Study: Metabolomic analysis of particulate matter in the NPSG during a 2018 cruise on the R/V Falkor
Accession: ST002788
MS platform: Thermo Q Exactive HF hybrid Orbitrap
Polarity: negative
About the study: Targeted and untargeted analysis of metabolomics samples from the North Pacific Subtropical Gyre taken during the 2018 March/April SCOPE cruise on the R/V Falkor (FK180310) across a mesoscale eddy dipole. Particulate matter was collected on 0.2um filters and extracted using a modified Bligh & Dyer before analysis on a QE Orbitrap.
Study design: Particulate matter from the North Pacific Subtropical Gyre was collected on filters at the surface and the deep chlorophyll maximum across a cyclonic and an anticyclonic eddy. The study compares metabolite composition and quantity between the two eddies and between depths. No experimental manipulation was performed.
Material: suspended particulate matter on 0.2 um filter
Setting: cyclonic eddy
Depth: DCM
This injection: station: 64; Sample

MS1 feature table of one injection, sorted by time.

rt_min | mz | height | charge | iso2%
17.88 | 188.954 | 8.6e4 | - | -
17.90 | 152.046 | 1.6e5 | - | -
17.90 | 227.360 | 1.2e5 | - | -
17.91 | 171.102 | 1.1e5 | - | -
17.91 | 125.899 | 1.1e5 | - | -
17.93 | 160.051 | 2.3e5 | - | -
17.93 | 198.078 | 1.7e5 | - | -
17.93 | 116.024 | 1.5e5 | - | -
17.93 | 173.082 | 1.5e5 | - | -
17.93 | 133.059 | 1.2e5 | - | -
17.93 | 140.046 | 1.1e5 | - | -
17.94 | 61.036 | 2.5e5 | - | -
17.94 | 139.050 | 1.4e5 | - | -
17.94 | 108.039 | 9.8e4 | - | -
17.94 | 110.024 | 9.4e4 | - | -
17.96 | 147.029 | 9.4e4 | - | -
17.97 | 134.071 | 1.3e5 | - | -
17.97 | 94.004 | 9.3e4 | - | -
17.99 | 277.130 | 1.6e5 | - | -
17.99 | 95.979 | 1.5e5 | - | -
17.99 | 64.000 | 1.2e5 | - | -
17.99 | 105.935 | 1.1e5 | - | -
17.99 | 256.947 | 1.1e5 | - | -
18.00 | 69.008 | 1.4e5 | - | -
18.02 | 107.024 | 4.3e5 | - | -
18.02 | 60.974 | 1.6e5 | - | -
18.02 | 110.043 | 1.3e5 | - | -
18.02 | 94.029 | 1.0e5 | - | -
18.02 | 135.055 | 9.2e4 | - | -
18.02 | 178.062 | 8.7e4 | - | -
18.03 | 172.062 | 1.7e5 | - | -
18.03 | 228.089 | 1.2e5 | - | -
18.03 | 96.056 | 9.5e4 | - | -
18.05 | 191.975 | 1.1e5 | - | -
18.07 | 61.027 | 2.3e5 | - | -
18.07 | 348.870 | 1.2e5 | - | -
18.07 | 100.039 | 1.2e5 | - | -
18.07 | 103.039 | 1.0e5 | - | -
18.07 | 100.003 | 8.2e4 | - | -
18.08 | 116.933 | 1.1e5 | - | -
18.10 | 133.984 | 2.9e5 | - | -
18.10 | 213.149 | 1.0e5 | - | -
18.11 | 61.009 | 1.6e5 | - | -
18.11 | 147.029 | 9.5e4 | - | -
18.13 | 110.024 | 7.9e4 | - | -
18.16 | 61.017 | 6.7e5 | - | -
18.16 | 128.034 | 1.1e5 | - | -
18.16 | 157.086 | 8.8e4 | - | -
18.19 | 152.046 | 8.7e4 | - | -
18.22 | 138.030 | 1.0e5 | - | -
18.22 | 198.956 | 1.0e5 | - | -
18.22 | 108.056 | 9.3e4 | - | -
18.22 | 97.065 | 8.7e4 | - | -
18.23 | 348.870 | 1.1e5 | - | -
18.23 | 184.007 | 1.0e5 | - | -
18.25 | 129.018 | 1.6e5 | - | -
18.25 | 116.933 | 1.1e5 | - | -
18.27 | 272.923 | 3.2e5 | - | -
18.27 | 206.952 | 3.1e5 | - | -
18.27 | 150.960 | 2.6e5 | - | -
18.27 | 158.008 | 1.5e5 | - | -
18.28 | 60.870 | 4.9e5 | - | -
18.28 | 289.130 | 9.7e4 | - | -
18.33 | 101.034 | 2.1e5 | - | -
18.33 | 171.138 | 1.3e5 | - | -
18.34 | 191.057 | 1.7e5 | - | -
18.34 | 164.082 | 9.1e4 | - | -
18.36 | 171.102 | 1.1e5 | - | -
18.36 | 322.918 | 8.7e4 | - | -
18.37 | 61.027 | 2.9e5 | - | -
18.39 | 219.088 | 1.2e5 | - | -
18.41 | 183.067 | 1.0e5 | - | -
18.42 | 107.043 | 6.2e5 | - | -
18.42 | 123.055 | 5.7e5 | - | -
18.42 | 98.024 | 5.7e5 | - | -
18.42 | 82.040 | 5.4e5 | - | -
18.42 | 110.035 | 5.3e5 | - | -
18.42 | 124.051 | 5.2e5 | - | -
18.42 | 125.035 | 5.0e5 | - | -
18.42 | 111.055 | 4.0e5 | - | -
18.42 | 138.066 | 3.8e5 | - | -
18.42 | 97.040 | 3.8e5 | - | -
18.42 | 164.046 | 3.3e5 | - | -
18.42 | 69.008 | 3.1e5 | - | -
18.42 | 133.040 | 2.8e5 | - | -
18.42 | 96.008 | 2.7e5 | - | -
18.42 | 137.035 | 2.7e5 | - | -
18.42 | 67.029 | 2.5e5 | - | -
18.42 | 139.050 | 2.2e5 | - | -
18.42 | 100.039 | 2.2e5 | - | -
18.42 | 134.071 | 2.1e5 | - | -
18.42 | 193.073 | 2.0e5 | - | -
18.42 | 96.911 | 1.9e5 | - | -
18.42 | 76.003 | 1.8e5 | - | -
18.42 | 178.062 | 1.8e5 | - | -
18.42 | 94.029 | 1.8e5 | - | -
18.42 | 127.050 | 1.8e5 | - | -
18.42 | 135.055 | 1.8e5 | - | -
18.42 | 160.062 | 1.7e5 | - | -
18.42 | 174.067 | 1.7e5 | - | -
